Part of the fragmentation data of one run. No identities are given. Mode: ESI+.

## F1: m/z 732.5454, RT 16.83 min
mz <- c(184.0719, 185.0651, 186.0521)
intensity <- c(100, 33, 13)

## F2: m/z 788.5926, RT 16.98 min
mz <- c(111.1459, 120.1039, 174.0793, 184.0739, 193.9685, 254.0276, 436.0550, 533.2507, 535.6304, 568.2310, 706.4398, 733.0921, 760.7839, 783.9388)
intensity <- c(6, 6, 7, 100, 7, 6, 6, 7, 7, 6, 7, 7, 8, 7)

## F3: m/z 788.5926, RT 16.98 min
mz <- c(184.0030, 481.0084, 602.5312, 610.3755, 647.6209, 706.6034, 730.5406, 769.6530, 770.5418, 771.7737)
intensity <- c(14, 7, 3, 3, 15, 3, 100, 5, 9, 7)

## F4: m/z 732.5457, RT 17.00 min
mz <- c(184.0565, 185.0542, 186.0578)
intensity <- c(100, 27, 11)

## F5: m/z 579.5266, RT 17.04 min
mz <- c(123.0234, 135.0688, 151.1255, 237.2426, 238.2093, 239.1557, 240.1799, 247.2447, 248.2011, 265.1919, 266.2057, 267.2014, 322.2299, 504.5707)
intensity <- c(11, 20, 14, 18, 17, 47, 42, 15, 25, 80, 100, 34, 13, 14)

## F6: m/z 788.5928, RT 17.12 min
mz <- c(184.0812, 458.4042, 603.5617, 621.5858, 647.5211, 730.4739, 731.2124, 756.6321, 770.5392, 771.4830)
intensity <- c(22, 5, 26, 3, 39, 100, 4, 3, 9, 8)

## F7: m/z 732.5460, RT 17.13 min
mz <- c(184.0261, 185.0172, 186.0026)
intensity <- c(100, 30, 11)

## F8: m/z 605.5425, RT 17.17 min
mz <- c(135.0871, 136.0214, 149.1855, 165.1539, 247.2480, 248.2691, 265.2646, 266.2715, 267.2704, 321.3202, 322.3162, 530.5482, 531.5358, 548.5895)
intensity <- c(13, 5, 11, 6, 20, 20, 100, 97, 13, 19, 22, 25, 7, 7)

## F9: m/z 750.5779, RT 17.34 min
mz <- c(184.0380, 392.3860, 403.1307, 512.5333, 551.7922, 565.6404, 566.5115, 578.3110, 609.5707, 673.7177, 692.4700, 694.8327, 703.3073, 732.6685)
intensity <- c(19, 24, 5, 6, 6, 16, 5, 14, 72, 7, 100, 6, 6, 12)

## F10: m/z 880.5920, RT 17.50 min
mz <- c(286.9279, 599.7756, 740.5795, 793.5133, 795.6554, 820.6011, 821.4824)
intensity <- c(4, 3, 5, 100, 4, 11, 8)

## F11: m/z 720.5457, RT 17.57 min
mz <- c(184.0737, 185.0773, 186.0780, 720.5476)
intensity <- c(100, 27, 12, 6)

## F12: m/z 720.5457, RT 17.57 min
mz <- c(184.0164, 185.0101, 186.0313)
intensity <- c(100, 25, 12)

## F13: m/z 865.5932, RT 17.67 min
mz <- c(465.2878, 498.4447, 569.7869, 680.5329, 681.3038, 721.4705, 724.7757, 780.6761, 781.5382, 783.7620, 806.4913, 819.8718, 829.9037, 847.5791)
intensity <- c(6, 6, 5, 100, 11, 5, 5, 18, 6, 11, 10, 7, 5, 12)

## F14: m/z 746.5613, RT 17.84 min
mz <- c(184.0229, 185.0241, 186.0199, 622.5253, 687.5731)
intensity <- c(100, 26, 11, 5, 5)

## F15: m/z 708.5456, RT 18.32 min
mz <- c(184.0739, 185.0774, 186.0781)
intensity <- c(100, 27, 12)

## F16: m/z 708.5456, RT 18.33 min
mz <- c(184.0105, 185.0258, 186.0277)
intensity <- c(100, 30, 12)

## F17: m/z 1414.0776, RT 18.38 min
mz <- c(706.5826, 707.5876, 708.5643, 720.5563, 721.5745, 722.5929, 889.6423, 890.6440, 891.7329, 1355.1619)
intensity <- c(67, 100, 55, 8, 13, 9, 4, 8, 5, 4)

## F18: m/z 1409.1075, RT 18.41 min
mz <- c(685.5535, 702.9250, 703.5674, 706.4692, 717.6381, 720.4937, 888.6702, 889.5907)
intensity <- c(3, 7, 56, 84, 5, 10, 12, 100)

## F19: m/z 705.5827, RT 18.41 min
mz <- c(184.0737, 185.0771, 186.0782)
intensity <- c(100, 27, 11)

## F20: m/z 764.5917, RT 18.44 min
mz <- c(184.0214, 480.2293, 524.4857, 578.4794, 579.5438, 623.4663, 705.6515, 706.5396, 734.6639, 746.6480)
intensity <- c(61, 4, 5, 3, 7, 100, 6, 47, 10, 24)

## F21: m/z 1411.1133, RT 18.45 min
mz <- c(703.5463, 704.5027, 705.5673, 706.5534, 707.5775, 708.5555, 718.7621, 720.5005, 721.5603, 888.8878, 889.7384, 890.6606, 891.5975, 1352.0764)
intensity <- c(32, 67, 38, 53, 91, 55, 5, 8, 12, 19, 50, 100, 84, 4)

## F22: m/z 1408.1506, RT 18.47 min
mz <- c(703.5048, 704.5392, 705.5544, 717.7383, 718.5305, 886.4884, 887.6100, 888.5651)
intensity <- c(79, 100, 64, 4, 5, 36, 82, 44)

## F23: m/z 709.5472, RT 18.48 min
mz <- c(184.0739, 185.0775, 186.0782, 187.0817)
intensity <- c(100, 37, 31, 5)

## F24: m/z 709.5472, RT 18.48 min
mz <- c(184.0083, 185.0094, 186.0080, 187.0483, 650.5372)
intensity <- c(100, 46, 38, 8, 12)

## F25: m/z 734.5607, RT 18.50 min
mz <- c(183.9954, 185.0062, 185.9966)
intensity <- c(100, 28, 11)

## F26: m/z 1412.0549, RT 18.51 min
mz <- c(706.4889, 707.5055, 708.5347, 709.6593, 720.5237, 721.5675, 889.6477, 890.6014, 891.6484, 892.6953, 893.6111, 1354.1746)
intensity <- c(100, 86, 6, 3, 16, 11, 7, 6, 5, 5, 4, 3)

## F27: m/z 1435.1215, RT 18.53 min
mz <- c(703.5541, 717.4741, 731.9814, 732.5984, 746.7103, 915.0885, 915.7037)
intensity <- c(80, 3, 7, 93, 11, 29, 100)

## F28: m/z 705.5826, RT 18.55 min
mz <- c(184.0737, 185.0773, 186.0782)
intensity <- c(100, 28, 10)

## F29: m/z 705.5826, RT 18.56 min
mz <- c(184.0770, 185.0776, 186.0509, 687.6482)
intensity <- c(100, 30, 13, 16)

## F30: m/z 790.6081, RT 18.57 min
mz <- c(184.0692, 262.2463, 591.6930, 604.8962, 605.6105, 610.6923, 628.7190, 649.5682, 732.5521, 772.7914)
intensity <- c(39, 11, 8, 5, 18, 22, 11, 72, 100, 3)

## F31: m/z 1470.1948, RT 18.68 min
mz <- c(732.5338, 733.5564, 738.5829, 746.5518, 752.5940, 915.5322, 916.4585)
intensity <- c(77, 3, 59, 9, 3, 100, 4)

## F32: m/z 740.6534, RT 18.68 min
mz <- c(184.0376, 185.0417, 186.0498, 599.3664, 722.6230)
intensity <- c(100, 31, 12, 6, 21)

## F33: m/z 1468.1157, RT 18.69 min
mz <- c(125.0000, 184.0736, 185.0772, 186.0780)
intensity <- c(4, 100, 23, 13)

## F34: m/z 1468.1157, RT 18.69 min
mz <- c(732.6879, 733.6071, 734.6246, 735.6276, 736.6765, 747.6543, 748.6229, 749.6818, 750.6792, 917.7441, 918.6908, 1409.1534)
intensity <- c(31, 64, 100, 76, 19, 9, 13, 14, 7, 5, 3, 5)

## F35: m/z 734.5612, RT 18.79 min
mz <- c(184.0196, 185.0316, 186.0291)
intensity <- c(100, 26, 14)

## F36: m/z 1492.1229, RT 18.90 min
mz <- c(732.5725, 733.6307, 734.6298, 746.6060, 747.6221, 758.6152, 759.6326, 760.6346, 772.7104, 773.6063, 774.6583, 916.7340, 942.6411, 1433.0530)
intensity <- c(61, 90, 36, 6, 12, 54, 100, 50, 5, 16, 8, 6, 6, 12)

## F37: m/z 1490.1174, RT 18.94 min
mz <- c(732.5747, 746.6165, 757.8481, 758.6364, 772.6702, 915.7562, 941.6809, 1431.1501)
intensity <- c(95, 16, 10, 100, 14, 4, 4, 5)

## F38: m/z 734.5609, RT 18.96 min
mz <- c(184.0677, 185.0690, 186.0677, 482.4091)
intensity <- c(100, 30, 10, 5)

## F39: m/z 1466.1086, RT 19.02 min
mz <- c(731.6711, 732.6086, 733.5768, 734.5587, 746.6006, 747.6237, 748.6510, 915.5674, 916.6456, 917.6969, 1407.1051)
intensity <- c(3, 58, 100, 57, 10, 15, 7, 4, 7, 4, 6)

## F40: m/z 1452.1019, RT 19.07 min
mz <- c(720.5393, 732.5206, 734.6214, 746.5633, 903.6891, 915.5944, 1393.0072)
intensity <- c(95, 100, 14, 13, 4, 5, 6)

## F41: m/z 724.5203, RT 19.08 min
mz <- c(184.0190, 359.2639, 360.2939, 361.3120, 364.2849, 365.2917, 366.2846, 665.5481, 706.5284)
intensity <- c(3, 20, 33, 24, 78, 100, 54, 3, 37)

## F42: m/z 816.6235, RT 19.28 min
mz <- c(631.5648, 675.5574, 757.9244, 758.6177)
intensity <- c(100, 14, 4, 48)

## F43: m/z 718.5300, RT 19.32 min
mz <- c(575.5356, 576.6733, 577.5186)
intensity <- c(10, 18, 100)

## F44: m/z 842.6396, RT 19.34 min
mz <- c(184.0920, 657.6223, 701.6860, 760.5436, 783.6494, 784.6515)
intensity <- c(3, 5, 13, 19, 18, 100)

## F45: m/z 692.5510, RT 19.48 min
mz <- c(184.0739, 185.0775, 186.0783, 692.5544)
intensity <- c(100, 25, 12, 7)

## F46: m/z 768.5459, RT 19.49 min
mz <- c(95.0856, 146.9822, 184.0739, 340.2938, 563.5047, 585.4869, 627.5278, 709.4800)
intensity <- c(3, 100, 84, 4, 43, 64, 9, 25)

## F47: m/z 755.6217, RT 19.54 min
mz <- c(184.0566, 185.0231, 186.0250, 572.5317, 695.6783, 696.4926)
intensity <- c(100, 25, 8, 6, 10, 24)

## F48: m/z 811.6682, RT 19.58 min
mz <- c(184.0895, 185.0275, 186.1725, 207.9861, 463.3745, 528.3042, 714.6387, 753.5950, 769.5523, 794.5301)
intensity <- c(17, 4, 5, 5, 3, 5, 7, 100, 6, 6)

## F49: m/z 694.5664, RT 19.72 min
mz <- c(184.0740, 185.0775, 186.0783)
intensity <- c(100, 29, 13)

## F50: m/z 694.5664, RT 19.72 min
mz <- c(184.0335, 185.0369, 186.0571)
intensity <- c(100, 31, 12)

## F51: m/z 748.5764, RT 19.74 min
mz <- c(184.0739, 185.0776, 186.0783)
intensity <- c(100, 25, 11)

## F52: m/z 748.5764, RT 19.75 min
mz <- c(184.0571, 185.0532, 186.0581, 364.3113, 385.3122, 624.6097, 730.6403)
intensity <- c(100, 31, 12, 64, 31, 4, 12)

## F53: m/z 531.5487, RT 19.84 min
mz <- c(259.3130, 271.3131, 289.3233, 513.5435)
intensity <- c(11, 100, 20, 4)

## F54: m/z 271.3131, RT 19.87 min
mz <- c(82.1067, 121.1073, 135.0449, 163.1613, 243.2550, 253.1042)
intensity <- c(100, 28, 81, 19, 14, 34)

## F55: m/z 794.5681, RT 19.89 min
mz <- c(184.0450, 611.5100, 735.4386, 736.0438)
intensity <- c(7, 25, 100, 95)

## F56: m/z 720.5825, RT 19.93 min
mz <- c(184.0739, 185.0774, 186.0782)
intensity <- c(100, 26, 10)

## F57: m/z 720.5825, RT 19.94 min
mz <- c(184.0401, 185.0359, 186.0263)
intensity <- c(100, 30, 12)

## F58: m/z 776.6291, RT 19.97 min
mz <- c(91.0542, 146.9816, 164.0092, 184.0738, 185.0776, 186.0780, 293.3047, 385.2744, 386.2779, 387.2808, 390.2779, 391.2802, 392.2864, 635.5062)
intensity <- c(6, 6, 6, 24, 6, 8, 7, 57, 100, 63, 13, 19, 10, 10)

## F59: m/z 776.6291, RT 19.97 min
mz <- c(385.3334, 386.3267, 387.3270, 390.3443, 391.3338, 392.3014, 392.9037, 593.4699, 635.6582, 717.5524, 733.4822, 758.5864)
intensity <- c(17, 40, 30, 76, 100, 53, 3, 4, 11, 8, 4, 29)

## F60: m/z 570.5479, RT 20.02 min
mz <- c(121.1071, 123.0553, 135.0434, 137.1417, 207.1850, 223.1428, 225.1581, 254.2606, 271.2728, 272.3016, 328.3481, 496.5555)
intensity <- c(5, 5, 9, 4, 3, 3, 47, 24, 3, 100, 13, 13)

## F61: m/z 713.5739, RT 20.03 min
mz <- c(570.6359, 571.6987, 572.6044)
intensity <- c(10, 17, 100)

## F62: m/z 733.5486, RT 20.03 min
mz <- c(120.9664, 145.9982, 164.0088, 184.0738, 225.2220, 272.2972, 401.2077, 448.2827, 570.5490, 592.5309, 690.5080, 733.5507)
intensity <- c(54, 5, 100, 21, 4, 4, 4, 7, 83, 78, 18, 5)

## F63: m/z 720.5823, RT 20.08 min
mz <- c(184.0738, 185.0774, 186.0781)
intensity <- c(100, 25, 11)

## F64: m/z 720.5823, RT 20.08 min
mz <- c(184.0217, 185.0218, 186.0422)
intensity <- c(100, 30, 11)

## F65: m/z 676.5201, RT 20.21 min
mz <- c(95.0859, 135.1176, 238.2260, 266.2863, 267.2893, 268.2917, 311.2592, 312.2625, 313.2655, 364.2620, 365.2647, 366.2679, 535.5102)
intensity <- c(4, 3, 3, 6, 10, 4, 69, 100, 56, 8, 13, 8, 7)

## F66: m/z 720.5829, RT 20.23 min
mz <- c(184.0738, 185.0774, 186.0782)
intensity <- c(100, 27, 11)

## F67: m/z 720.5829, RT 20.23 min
mz <- c(184.0684, 185.0551, 186.1401)
intensity <- c(100, 30, 12)

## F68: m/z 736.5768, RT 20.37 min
mz <- c(184.0738, 185.0774, 186.0781)
intensity <- c(100, 25, 10)

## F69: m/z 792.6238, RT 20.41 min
mz <- c(104.1072, 146.9814, 184.0737, 262.2533, 651.5359, 733.5175)
intensity <- c(10, 4, 100, 5, 20, 4)

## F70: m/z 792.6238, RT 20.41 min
mz <- c(184.0678, 605.6368, 606.5964, 607.5797, 651.6218, 733.5654, 734.6349, 774.5490)
intensity <- c(13, 7, 3, 22, 100, 30, 98, 11)

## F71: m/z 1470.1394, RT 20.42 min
mz <- c(734.6776, 735.6614, 736.6726, 748.6893, 749.6924, 750.6824, 917.8629, 918.7471, 919.7383, 1410.2821, 1411.2478)
intensity <- c(64, 100, 62, 9, 13, 8, 3, 6, 3, 3, 5)

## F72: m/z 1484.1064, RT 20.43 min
mz <- c(574.4968, 735.8475, 745.8137, 748.5669, 749.5460, 750.5702, 756.8845, 757.5509, 758.9174, 764.5001, 766.5256, 1112.3186, 1112.9426, 1116.3560)
intensity <- c(72, 9, 24, 100, 13, 39, 46, 12, 13, 8, 17, 42, 55, 22)

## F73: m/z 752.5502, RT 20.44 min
mz <- c(362.2757, 363.3455, 364.2789, 365.2405, 366.2375, 387.2731, 388.2930, 389.2851, 390.2538, 391.2777, 392.2902, 611.5773, 709.3635, 734.4744)
intensity <- c(13, 9, 72, 100, 52, 24, 53, 42, 25, 39, 26, 12, 21, 59)

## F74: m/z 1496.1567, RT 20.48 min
mz <- c(734.5936, 735.6457, 736.6480, 748.7283, 749.6642, 750.6188, 760.6221, 761.6310, 762.6134, 774.6648, 775.6722, 776.7277, 944.7188, 1437.2854)
intensity <- c(63, 100, 43, 10, 10, 6, 61, 93, 57, 9, 18, 6, 7, 9)

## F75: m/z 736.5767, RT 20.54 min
mz <- c(184.0530, 184.0737, 185.0774, 186.0781)
intensity <- c(3, 100, 26, 11)

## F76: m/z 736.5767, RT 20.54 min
mz <- c(184.0918, 185.0819, 186.1062)
intensity <- c(100, 24, 10)

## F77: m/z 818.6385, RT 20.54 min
mz <- c(184.1118, 578.4614, 677.6551, 760.6313)
intensity <- c(56, 7, 15, 100)

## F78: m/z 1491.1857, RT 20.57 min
mz <- c(730.6432, 731.5931, 745.6511, 760.5328, 774.5915, 943.0197, 943.6450)
intensity <- c(7, 59, 4, 100, 11, 25, 100)

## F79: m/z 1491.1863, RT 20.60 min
mz <- c(714.7355, 730.7203, 731.7804, 732.6958, 733.7407, 746.6536, 760.6752, 761.7012, 762.6974, 775.6776, 776.7571, 943.7123, 944.7673, 945.7488)
intensity <- c(4, 3, 39, 68, 43, 7, 58, 86, 57, 12, 7, 50, 100, 67)

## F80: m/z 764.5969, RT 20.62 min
mz <- c(184.0739, 185.0774, 186.0783, 187.0819)
intensity <- c(100, 47, 50, 9)

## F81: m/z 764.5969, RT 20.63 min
mz <- c(184.0176, 185.0309, 186.0222, 187.0852, 188.0849)
intensity <- c(100, 45, 46, 11, 3)

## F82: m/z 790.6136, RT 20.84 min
mz <- c(164.0089, 184.0739, 185.0775, 186.0783, 187.0817, 649.5191)
intensity <- c(4, 100, 42, 37, 8, 7)

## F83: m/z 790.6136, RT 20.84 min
mz <- c(184.0834, 185.0728, 186.0909, 187.0612, 649.6846, 667.6419, 731.5871, 747.5699)
intensity <- c(100, 48, 44, 8, 31, 3, 10, 25)

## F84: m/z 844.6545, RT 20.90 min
mz <- c(109.1021, 121.1012, 135.1172, 184.0743, 321.3156, 324.0083, 352.2851, 400.2903, 407.6663, 497.9333, 511.5667, 579.7227, 659.5989, 762.5136)
intensity <- c(5, 8, 5, 23, 13, 5, 5, 5, 5, 5, 5, 7, 100, 7)

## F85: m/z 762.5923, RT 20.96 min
mz <- c(184.0738, 185.0773, 186.0781)
intensity <- c(100, 22, 8)

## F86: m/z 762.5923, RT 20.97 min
mz <- c(184.0537, 185.0378, 186.0269, 506.1998, 719.5165)
intensity <- c(100, 24, 7, 7, 5)

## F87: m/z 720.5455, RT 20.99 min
mz <- c(577.5442, 578.6298, 579.5601)
intensity <- c(11, 19, 100)

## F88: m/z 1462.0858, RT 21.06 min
mz <- c(577.5882, 603.4308, 604.0417, 675.1920, 718.4977, 732.7543, 744.5265, 759.1038, 947.6945)
intensity <- c(31, 33, 26, 7, 60, 9, 100, 24, 23)

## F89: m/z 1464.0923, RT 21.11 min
mz <- c(509.2638, 577.7087, 603.5161, 604.3842, 605.6389, 718.7047, 720.2975, 732.6925, 734.7119, 746.6084, 790.2524, 1209.9875, 1322.4573, 1446.0592)
intensity <- c(16, 100, 14, 27, 17, 39, 19, 70, 21, 21, 14, 22, 34, 22)

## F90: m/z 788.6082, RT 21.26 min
mz <- c(184.0738, 185.0773, 186.0781)
intensity <- c(100, 22, 7)

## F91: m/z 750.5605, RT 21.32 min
mz <- c(146.9819, 184.0736, 185.0773, 186.0781)
intensity <- c(3, 100, 24, 10)

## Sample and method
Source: Homo sapiens
MS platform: LTQ Orbitrap Velos
Sample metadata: treatment: viral protein NSP5 C145A mutant plasmid; material: cells; strain: HEK293T; time: 48 h
Study: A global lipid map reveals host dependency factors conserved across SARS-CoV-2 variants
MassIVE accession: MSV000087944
